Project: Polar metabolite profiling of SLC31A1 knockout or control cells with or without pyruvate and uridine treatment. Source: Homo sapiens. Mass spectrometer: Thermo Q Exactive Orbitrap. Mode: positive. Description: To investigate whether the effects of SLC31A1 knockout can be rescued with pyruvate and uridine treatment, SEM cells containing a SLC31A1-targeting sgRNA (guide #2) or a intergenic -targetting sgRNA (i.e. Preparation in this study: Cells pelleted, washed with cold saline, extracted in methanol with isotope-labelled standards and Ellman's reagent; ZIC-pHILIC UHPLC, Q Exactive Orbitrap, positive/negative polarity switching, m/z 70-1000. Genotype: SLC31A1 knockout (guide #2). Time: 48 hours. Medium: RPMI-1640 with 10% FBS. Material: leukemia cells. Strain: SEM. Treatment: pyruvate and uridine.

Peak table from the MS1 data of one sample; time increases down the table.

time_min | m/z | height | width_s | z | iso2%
4.15 | 286.092 | 1.6e5 | 38 | - | -
4.15 | 157.049 | 5.1e4 | 38 | - | -
4.15 | 769.549 | 4.9e4 | 24 | - | -
4.15 | 332.148 | 4.3e4 | 29 | - | -
4.15 | 782.562 | 4.1e4 | 41 | - | -
4.15 | 446.110 | 4.1e4 | 50 | - | -
4.15 | 315.051 | 3.7e4 | 27 | - | -
4.15 | 185.165 | 3.2e4 | 15 | - | -
4.15 | 198.185 | 3.0e4 | 18 | - | -
4.17 | 148.087 | 8.7e4 | 21 | - | -
4.17 | 414.028 | 8.0e4 | 13 | - | -
4.17 | 365.090 | 5.2e4 | 50 | - | -
4.17 | 188.128 | 3.4e4 | 19 | - | -
4.17 | 217.082 | 3.4e4 | 28 | - | -
4.17 | 664.454 | 3.2e4 | 13 | - | -
4.20 | 759.563 | 4.5e4 | 24 | - | -
4.20 | 251.047 | 4.2e4 | 35 | - | -
4.20 | 704.571 | 3.7e4 | 19 | - | -
4.20 | 744.550 | 3.5e4 | 25 | - | -
4.22 | 442.036 | 7.4e4 | 32 | - | -
4.22 | 210.133 | 4.7e4 | 28 | - | -
4.22 | 300.201 | 4.4e4 | 52 | - | -
4.22 | 347.107 | 3.8e4 | 31 | - | -
4.22 | 794.599 | 3.2e4 | 10 | - | -
4.22 | 338.341 | 3.1e4 | 18 | - | -
4.25 | 215.102 | 3.0e5 | 69 | - | -
4.25 | 256.969 | 6.4e4 | 12 | - | -
4.25 | 306.081 | 4.8e4 | 30 | - | -
4.25 | 403.004 | 4.2e4 | 38 | - | -
4.25 | 270.103 | 4.0e4 | 22 | - | -
4.25 | 355.063 | 3.9e4 | 18 | - | -
4.25 | 259.129 | 3.4e4 | 27 | - | -
4.25 | 394.287 | 3.4e4 | 15 | - | -
4.25 | 753.553 | 3.3e4 | 28 | - | -
4.25 | 80.049 | 2.9e4 | 19 | - | -
4.27 | 203.055 | 2.5e5 | 52 | - | -
4.27 | 413.785 | 5.1e4 | 12 | - | -
4.27 | 252.098 | 4.7e4 | 55 | - | -
4.27 | 249.108 | 3.3e4 | 30 | - | -
4.27 | 287.095 | 3.2e4 | 13 | - | -
4.27 | 293.195 | 3.1e4 | 15 | - | -
4.30 | 128.034 | 7.8e4 | 24 | - | -
4.30 | 279.159 | 7.4e4 | 271 | - | -
4.30 | 414.232 | 6.0e4 | 9 | - | -
4.30 | 262.201 | 4.6e4 | 24 | - | -
4.30 | 256.082 | 3.7e4 | 18 | - | -
4.30 | 784.577 | 3.5e4 | 43 | - | -
4.30 | 187.054 | 3.3e4 | 10 | - | -
4.30 | 157.069 | 3.2e4 | 12 | - | -
4.30 | 174.095 | 3.0e4 | 15 | - | -
4.32 | 218.138 | 9.8e4 | 30 | - | -
4.32 | 576.003 | 9.5e4 | 24 | - | -
4.32 | 180.066 | 3.8e4 | 25 | - | -
4.34 | 184.108 | 1.4e5 | 32 | - | -
4.34 | 129.066 | 7.6e4 | 16 | - | -
4.34 | 298.102 | 5.3e4 | 81 | - | -
4.34 | 90.218 | 5.3e4 | 21 | - | -
4.34 | 115.087 | 3.9e4 | 9 | - | -
4.34 | 245.065 | 3.0e4 | 21 | - | -
4.37 | 246.097 | 4.4e4 | 60 | - | -
4.37 | 193.061 | 3.9e4 | 62 | - | -
4.37 | 330.117 | 3.0e4 | 15 | - | -
4.39 | 210.043 | 1.2e5 | 41 | - | -
4.39 | 176.071 | 4.6e4 | 24 | - | -
4.39 | 150.065 | 4.5e4 | 16 | - | -
4.42 | 414.028 | 1.1e5 | 9 | - | -
4.42 | 294.226 | 3.9e4 | 87 | - | -
4.42 | 136.039 | 3.7e4 | 69 | - | -
4.44 | 158.117 | 1.7e5 | 27 | - | -
4.44 | 222.122 | 3.2e4 | 10 | - | -
4.47 | 164.067 | 3.3e4 | 34 | - | -
4.47 | 371.313 | 3.3e4 | 18 | - | -
4.47 | 461.359 | 2.9e4 | 22 | - | -
4.49 | 212.103 | 3.6e5 | 19 | 1 | -
4.49 | 187.180 | 1.6e5 | 19 | - | -
4.49 | 113.034 | 4.8e4 | 19 | - | -
4.49 | 200.103 | 4.6e4 | 55 | - | -
4.49 | 136.112 | 3.1e4 | 46 | - | -
4.52 | 241.155 | 1.5e5 | 34 | - | -
4.54 | 167.093 | 3.8e4 | 41 | - | -
4.54 | 163.133 | 3.4e4 | 16 | - | -
4.59 | 230.113 | 1.3e5 | 30 | - | -
4.59 | 205.071 | 3.5e4 | 35 | - | -
4.62 | 89.995 | 1.8e5 | 6 | - | -
4.62 | 262.092 | 1.6e5 | 28 | - | -
4.62 | 414.227 | 8.5e4 | 49 | - | -
4.62 | 245.194 | 3.5e4 | 9 | - | -
4.62 | 193.143 | 3.3e4 | 49 | - | -
4.64 | 544.033 | 3.9e5 | 84 | - | -
4.64 | 187.108 | 1.2e5 | 25 | - | -
4.64 | 414.042 | 1.1e5 | 35 | - | -
4.64 | 245.077 | 4.6e4 | 30 | - | -
4.64 | 90.547 | 3.9e4 | 21 | - | -
4.64 | 202.180 | 3.7e4 | 49 | - | -
4.64 | 172.097 | 3.3e4 | 12 | - | -
4.66 | 149.064 | 2.0e5 | 80 | - | -
4.66 | 202.107 | 1.3e5 | 105 | - | -
4.66 | 229.154 | 4.3e4 | 30 | - | -
4.66 | 413.951 | 3.2e4 | 18 | - | -
4.66 | 257.095 | 3.2e4 | 12 | - | -
4.69 | 459.067 | 5.1e4 | 19 | - | -
4.69 | 240.142 | 3.1e4 | 12 | - | -
4.71 | 217.071 | 7.3e4 | 55 | - | -
4.71 | 154.097 | 5.7e4 | 25 | - | -
4.71 | 414.234 | 5.3e4 | 13 | - | -
4.71 | 152.107 | 5.2e4 | 32 | - | -
4.71 | 103.054 | 5.0e4 | 32 | - | -
4.71 | 184.080 | 3.7e4 | 31 | - | -
4.74 | 129.107 | 5.0e4 | 15 | - | -
4.76 | 189.087 | 1.3e5 | 84 | - | -
4.76 | 199.116 | 5.0e4 | 18 | - | -
4.76 | 190.086 | 4.2e4 | 30 | - | -
4.76 | 214.032 | 3.3e4 | 15 | - | -
4.79 | 131.049 | 5.3e4 | 19 | - | -
4.79 | 158.090 | 5.1e4 | 24 | - | -
4.79 | 187.079 | 4.8e4 | 34 | - | -
4.79 | 212.149 | 4.2e4 | 13 | - | -
4.79 | 178.118 | 4.1e4 | 18 | - | -
4.79 | 546.030 | 3.8e4 | 34 | - | -
4.79 | 91.054 | 3.7e4 | 49 | - | -
4.81 | 128.101 | 2.9e5 | 30 | - | -
4.81 | 111.081 | 1.0e5 | 27 | - | -
4.81 | 118.065 | 9.4e4 | 34 | - | -
4.81 | 697.014 | 3.5e4 | 12 | - | -
4.81 | 203.062 | 3.4e4 | 34 | - | -
4.81 | 251.047 | 3.1e4 | 40 | - | -
4.81 | 168.123 | 3.1e4 | 31 | - | -
4.84 | 152.016 | 4.9e4 | 16 | - | -
4.84 | 166.079 | 4.5e4 | 18 | - | -
4.84 | 198.185 | 4.0e4 | 33 | - | -
4.84 | 185.082 | 3.5e4 | 7 | - | -
4.84 | 121.069 | 3.5e4 | 37 | - | -
4.84 | 157.170 | 3.2e4 | 18 | - | -
4.86 | 217.140 | 1.0e5 | 28 | - | -
4.86 | 207.113 | 6.6e4 | 27 | - | -
4.86 | 140.079 | 6.5e4 | 25 | - | -
4.86 | 173.038 | 4.4e4 | 13 | - | -
4.89 | 413.789 | 4.2e4 | 15 | - | -
4.89 | 311.179 | 3.8e4 | 61 | - | -
4.89 | 164.082 | 3.7e4 | 16 | - | -
4.89 | 142.086 | 3.0e4 | 13 | - | -
4.89 | 336.022 | 3.0e4 | 15 | - | -
4.91 | 273.119 | 4.8e4 | 30 | - | -
4.91 | 169.085 | 3.2e4 | 24 | - | -
4.96 | 350.985 | 4.1e4 | 55 | - | -
4.96 | 233.113 | 3.9e4 | 40 | - | -
4.98 | 545.037 | 9.7e4 | 74 | - | -
4.98 | 103.500 | 7.5e4 | 77 | - | -
4.98 | 413.775 | 6.9e4 | 10 | - | -
4.98 | 415.971 | 3.7e4 | 21 | - | -
4.98 | 192.138 | 3.2e4 | 19 | - | -
5.01 | 413.976 | 3.3e5 | 69 | - | -
5.01 | 813.970 | 3.2e5 | 49 | - | -
5.01 | 418.007 | 7.1e4 | 49 | - | -
5.01 | 90.218 | 6.3e4 | 52 | - | -
5.01 | 90.219 | 3.9e4 | 40 | - | -
5.01 | 216.123 | 3.4e4 | 38 | - | -
5.03 | 179.081 | 7.8e4 | 34 | - | -
5.03 | 396.978 | 7.5e4 | 27 | - | -
5.03 | 240.087 | 5.3e4 | 108 | - | -
5.03 | 198.149 | 3.5e4 | 15 | - | -
5.08 | 417.996 | 8.3e4 | 50 | - | -
5.11 | 940.001 | 5.4e4 | 58 | - | -
5.11 | 319.019 | 4.6e4 | 74 | - | -
5.13 | 337.030 | 1.8e5 | 84 | - | -
5.13 | 134.081 | 7.3e4 | 25 | - | -
5.13 | 245.095 | 4.6e4 | 72 | - | -
5.16 | 198.087 | 1.3e5 | 25 | - | -
5.16 | 414.222 | 6.4e4 | 18 | - | -
5.16 | 257.066 | 4.5e4 | 12 | - | -
5.16 | 414.978 | 4.0e4 | 10 | - | -
5.18 | 90.108 | 2.0e5 | 46 | - | -
5.18 | 174.095 | 1.6e5 | 38 | - | -
5.18 | 814.969 | 9.4e4 | 34 | - | -
5.18 | 301.102 | 9.3e4 | 111 | - | -
5.18 | 413.780 | 8.7e4 | 21 | - | -
5.21 | 164.067 | 3.9e4 | 10 | - | -
5.21 | 157.133 | 3.2e4 | 16 | - | -
5.21 | 403.304 | 3.0e4 | 46 | - | -
5.23 | 166.050 | 6.2e4 | 71 | - | -
5.23 | 398.975 | 4.1e4 | 25 | - | -
5.26 | 226.132 | 4.0e4 | 9 | - | -
5.26 | 259.045 | 3.5e4 | 13 | - | -
5.28 | 454.054 | 3.3e5 | 21 | 1 | -
5.28 | 275.076 | 2.7e5 | 22 | - | -
5.28 | 242.066 | 1.6e5 | 31 | - | -
5.28 | 304.066 | 1.2e5 | 21 | - | -
5.28 | 403.004 | 8.0e4 | 25 | - | -
5.28 | 286.055 | 5.4e4 | 31 | - | -
5.28 | 355.064 | 5.3e4 | 19 | - | -
5.28 | 261.060 | 4.4e4 | 38 | - | -
5.28 | 248.096 | 3.7e4 | 34 | - | -
5.28 | 152.082 | 3.2e4 | 50 | - | -
5.28 | 360.111 | 3.0e4 | 12 | - | -
5.30 | 157.061 | 1.6e5 | 81 | - | -
5.30 | 697.014 | 1.3e5 | 28 | 1 | -
5.30 | 309.126 | 1.2e5 | 21 | - | -
5.30 | 413.081 | 1.0e5 | 19 | - | -
5.30 | 140.107 | 5.9e4 | 44 | - | -
5.30 | 329.060 | 4.8e4 | 18 | - | -
5.30 | 112.021 | 4.1e4 | 64 | - | -
5.30 | 185.056 | 3.4e4 | 46 | - | -
5.33 | 271.038 | 1.2e5 | 22 | - | -
5.33 | 209.059 | 9.5e4 | 30 | - | -
5.33 | 528.074 | 9.0e4 | 22 | - | -
5.33 | 132.096 | 7.7e4 | 13 | - | -
5.33 | 169.973 | 6.0e4 | 56 | - | -
5.33 | 403.097 | 3.5e4 | 15 | - | -
5.35 | 285.071 | 2.3e5 | 19 | 1 | -
5.35 | 413.993 | 2.2e5 | 25 | - | -
5.35 | 146.980 | 2.1e5 | 75 | - | -
5.35 | 164.055 | 1.0e5 | 37 | - | -
5.35 | 144.102 | 7.8e4 | 47 | - | -
5.35 | 157.043 | 6.9e4 | 18 | - | -
5.35 | 132.106 | 6.5e4 | 22 | - | -
5.35 | 345.086 | 5.6e4 | 13 | - | -
5.35 | 417.102 | 5.3e4 | 24 | - | -
5.35 | 108.044 | 4.9e4 | 27 | - | -
5.35 | 139.113 | 4.8e4 | 15 | - | -
5.35 | 378.102 | 3.8e4 | 12 | - | -
5.35 | 170.045 | 3.8e4 | 43 | - | -
5.35 | 269.077 | 3.5e4 | 27 | - | -
5.35 | 332.097 | 3.2e4 | 18 | - | -
5.38 | 215.066 | 3.3e5 | 69 | - | -
5.38 | 206.102 | 2.4e5 | 31 | - | -
5.38 | 163.071 | 2.1e5 | 27 | - | -
5.38 | 173.128 | 1.3e5 | 44 | - | -
5.38 | 439.062 | 9.8e4 | 24 | - | -
5.38 | 132.097 | 8.9e4 | 25 | - | -
5.38 | 124.022 | 8.7e4 | 43 | - | -
5.38 | 395.070 | 6.7e4 | 19 | - | -
5.38 | 229.043 | 5.4e4 | 30 | - | -
5.38 | 182.067 | 5.2e4 | 25 | - | -
5.38 | 317.097 | 4.7e4 | 31 | - | -
5.38 | 526.022 | 4.4e4 | 15 | - | -
5.38 | 178.050 | 4.4e4 | 46 | - | -
5.38 | 286.103 | 3.6e4 | 31 | - | -
5.38 | 199.108 | 3.6e4 | 19 | - | -
5.38 | 89.071 | 3.5e4 | 13 | - | -
5.38 | 136.076 | 3.3e4 | 19 | - | -
5.38 | 266.012 | 3.1e4 | 19 | - | -
5.40 | 86.060 | 3.6e5 | 40 | - | -
5.40 | 139.123 | 1.1e5 | 9 | - | -
5.40 | 180.146 | 9.5e4 | 18 | - | -
5.40 | 132.107 | 8.4e4 | 30 | - | -
5.40 | 323.086 | 6.1e4 | 63 | - | -
5.40 | 328.101 | 4.4e4 | 32 | - | -
5.40 | 134.109 | 4.3e4 | 13 | - | -
5.40 | 329.086 | 4.1e4 | 32 | - | -
5.40 | 199.071 | 4.0e4 | 27 | - | -
5.40 | 721.501 | 3.9e4 | 13 | - | -
5.40 | 357.092 | 3.6e4 | 21 | - | -
5.40 | 288.090 | 3.6e4 | 12 | - | -
5.40 | 133.108 | 3.3e4 | 10 | - | -
5.40 | 164.082 | 3.0e4 | 19 | - | -
5.40 | 560.043 | 2.9e4 | 13 | - | -
5.43 | 209.092 | 1.4e5 | 22 | - | -
5.43 | 192.066 | 5.2e4 | 22 | - | -
5.43 | 385.086 | 4.6e4 | 16 | - | -
5.43 | 128.034 | 4.3e4 | 21 | - | -
5.43 | 300.201 | 3.0e4 | 12 | - | -
5.45 | 316.101 | 1.1e5 | 50 | - | -
5.45 | 228.098 | 3.5e4 | 7 | - | -
5.45 | 441.160 | 3.3e4 | 18 | - | -
5.45 | 163.133 | 3.0e4 | 52 | - | -
5.48 | 127.061 | 3.9e5 | 22 | - | -
5.48 | 362.079 | 1.3e5 | 52 | - | -
5.48 | 286.091 | 1.3e5 | 59 | - | -
5.48 | 129.066 | 1.2e5 | 72 | - | -
5.48 | 215.055 | 1.2e5 | 55 | - | -
5.48 | 174.057 | 9.3e4 | 35 | - | -
5.48 | 285.108 | 8.8e4 | 49 | - | -
5.48 | 250.988 | 4.2e4 | 18 | - | -
5.48 | 76.076 | 3.7e4 | 12 | - | -
5.48 | 103.955 | 3.7e4 | 24 | - | -
5.48 | 185.083 | 3.5e4 | 12 | - | -
5.48 | 150.027 | 3.4e4 | 80 | - | -
5.48 | 333.128 | 3.0e4 | 10 | - | -
5.50 | 158.045 | 1.6e5 | 24 | - | -
5.50 | 154.097 | 1.0e5 | 32 | - | -
5.50 | 761.580 | 9.1e4 | 24 | - | -
5.50 | 112.051 | 9.0e4 | 18 | - | -
5.50 | 190.082 | 8.8e4 | 30 | - | -
5.50 | 205.118 | 8.2e4 | 56 | - | -
5.50 | 288.107 | 7.4e4 | 47 | - | -
5.50 | 789.612 | 6.7e4 | 49 | - | -
5.50 | 274.092 | 6.0e4 | 68 | - | -
5.50 | 156.085 | 4.8e4 | 47 | - | -
5.50 | 160.097 | 4.5e4 | 12 | - | -
5.50 | 315.174 | 4.1e4 | 89 | - | -
5.50 | 787.597 | 4.0e4 | 9 | - | -
5.50 | 306.081 | 3.9e4 | 12 | - | -
5.50 | 325.102 | 3.9e4 | 50 | - | -
5.50 | 629.991 | 3.2e4 | 10 | - | -
5.50 | 154.061 | 3.1e4 | 6 | - | -
5.53 | 289.091 | 1.2e5 | 25 | - | -
5.53 | 145.061 | 4.9e4 | 43 | - | -
5.53 | 140.071 | 4.4e4 | 31 | - | -
5.53 | 90.091 | 3.7e4 | 38 | - | -
5.55 | 361.123 | 2.1e5 | 53 | - | -
5.55 | 205.090 | 8.0e4 | 97 | - | -
5.55 | 200.055 | 5.3e4 | 44 | - | -
5.55 | 197.045 | 4.9e4 | 52 | - | -
5.55 | 110.060 | 4.4e4 | 87 | - | -
5.55 | 277.091 | 4.1e4 | 21 | - | -
5.55 | 198.055 | 4.1e4 | 24 | - | -
5.55 | 257.113 | 3.9e4 | 16 | - | -
5.55 | 300.107 | 3.6e4 | 16 | - | -
5.58 | 136.022 | 5.8e4 | 27 | - | -
5.58 | 90.547 | 4.1e4 | 47 | - | -
5.58 | 310.111 | 3.7e4 | 34 | - | -
5.60 | 367.003 | 5.0e4 | 31 | - | -
5.62 | 217.118 | 1.6e5 | 32 | - | -
5.62 | 187.071 | 1.0e5 | 68 | - | -
5.62 | 118.082 | 9.6e4 | 6 | - | -
5.62 | 263.095 | 5.4e4 | 59 | - | -
5.62 | 385.069 | 4.8e4 | 80 | - | -
5.62 | 185.085 | 4.4e4 | 10 | - | -
5.62 | 290.269 | 4.1e4 | 38 | - | -
5.62 | 128.143 | 3.9e4 | 43 | - | -
5.62 | 338.097 | 3.8e4 | 15 | - | -
5.62 | 227.066 | 3.7e4 | 28 | - | -
5.62 | 227.055 | 3.6e4 | 15 | - | -
5.65 | 158.118 | 4.0e5 | 46 | 1 | -
5.65 | 491.982 | 1.3e5 | 153 | - | -
5.65 | 130.061 | 1.2e5 | 53 | - | -
5.65 | 130.086 | 1.2e5 | 27 | - | -
5.65 | 169.097 | 1.2e5 | 9 | - | -
5.65 | 106.086 | 1.1e5 | 22 | - | -
5.65 | 127.087 | 1.1e5 | 21 | - | -
5.65 | 680.473 | 9.1e4 | 65 | - | -
5.65 | 289.072 | 9.0e4 | 25 | - | -
5.65 | 284.041 | 8.9e4 | 65 | - | -
5.65 | 212.055 | 7.4e4 | 57 | - | -
5.65 | 118.052 | 7.3e4 | 19 | - | -
5.65 | 679.003 | 6.5e4 | 34 | - | -
5.65 | 185.084 | 5.6e4 | 28 | - | -
5.65 | 111.092 | 5.3e4 | 25 | - | -
5.65 | 182.092 | 5.0e4 | 65 | - | -
5.65 | 352.320 | 4.4e4 | 27 | - | -
5.65 | 163.075 | 4.3e4 | 63 | - | -
5.65 | 123.080 | 3.4e4 | 16 | - | -
5.67 | 459.069 | 1.5e5 | 44 | - | -
5.67 | 259.092 | 1.3e5 | 32 | - | -
5.67 | 157.050 | 6.2e4 | 43 | - | -
5.67 | 182.190 | 4.8e4 | 74 | - | -
5.67 | 270.103 | 4.4e4 | 34 | - | -
5.67 | 164.067 | 4.3e4 | 22 | - | -
5.70 | 127.073 | 6.4e4 | 18 | - | -
5.70 | 224.076 | 4.5e4 | 15 | - | -
5.70 | 196.080 | 3.8e4 | 27 | - | -
5.72 | 315.118 | 3.1e5 | 56 | 1 | -
5.72 | 251.047 | 5.0e4 | 15 | - | -
5.72 | 384.085 | 4.2e4 | 55 | - | -
5.72 | 209.154 | 3.7e4 | 12 | - | -
5.72 | 99.055 | 3.7e4 | 19 | - | -
5.72 | 90.091 | 3.6e4 | 7 | - | -
5.72 | 203.175 | 3.4e4 | 19 | - | -
5.75 | 173.056 | 3.9e5 | 35 | - | -
5.75 | 176.139 | 3.0e5 | 22 | - | -
5.75 | 162.076 | 2.3e5 | 40 | - | -
5.75 | 306.098 | 1.9e5 | 21 | - | -
5.75 | 232.154 | 8.8e4 | 18 | - | -
5.75 | 312.118 | 8.3e4 | 41 | - | -
5.75 | 196.108 | 6.2e4 | 46 | - | -
5.75 | 288.089 | 5.4e4 | 16 | - | -
5.75 | 187.181 | 5.1e4 | 34 | - | -
5.75 | 138.122 | 5.0e4 | 19 | - | -
5.75 | 460.073 | 3.6e4 | 13 | - | -
5.77 | 206.066 | 1.2e5 | 57 | - | -
5.77 | 120.061 | 7.8e4 | 15 | - | -
5.77 | 133.099 | 7.2e4 | 21 | - | -
5.77 | 269.077 | 7.0e4 | 21 | - | -
5.77 | 305.102 | 5.3e4 | 12 | - | -
5.80 | 119.083 | 8.9e4 | 19 | - | -
5.80 | 318.117 | 8.1e4 | 43 | - | -
5.80 | 240.142 | 6.6e4 | 66 | - | -
5.80 | 141.123 | 5.4e4 | 19 | - | -
5.80 | 156.029 | 5.2e4 | 50 | - | -
5.80 | 402.095 | 5.1e4 | 93 | - | -
5.80 | 140.034 | 4.9e4 | 38 | - | -
5.80 | 152.016 | 4.6e4 | 97 | - | -
5.80 | 254.085 | 4.0e4 | 15 | - | -
5.82 | 138.116 | 3.5e5 | 44 | - | -
5.82 | 131.082 | 3.1e5 | 41 | - | -
5.82 | 232.101 | 2.8e5 | 46 | - | -
5.82 | 118.091 | 1.5e5 | 21 | - | -
5.82 | 364.988 | 1.3e5 | 40 | - | -
5.82 | 197.092 | 1.2e5 | 25 | - | -
5.82 | 113.071 | 1.1e5 | 44 | - | -
5.82 | 369.091 | 7.0e4 | 22 | - | -
5.82 | 329.004 | 6.8e4 | 63 | - | -
5.82 | 210.061 | 6.4e4 | 35 | - | -
5.82 | 118.081 | 6.3e4 | 18 | - | -
5.82 | 91.107 | 4.7e4 | 44 | - | -
5.82 | 207.124 | 3.9e4 | 22 | - | -
5.85 | 154.074 | 7.6e4 | 29 | - | -
5.85 | 420.317 | 6.5e4 | 108 | - | -
5.85 | 226.090 | 5.4e4 | 21 | - | -
5.85 | 246.097 | 4.9e4 | 37 | - | -
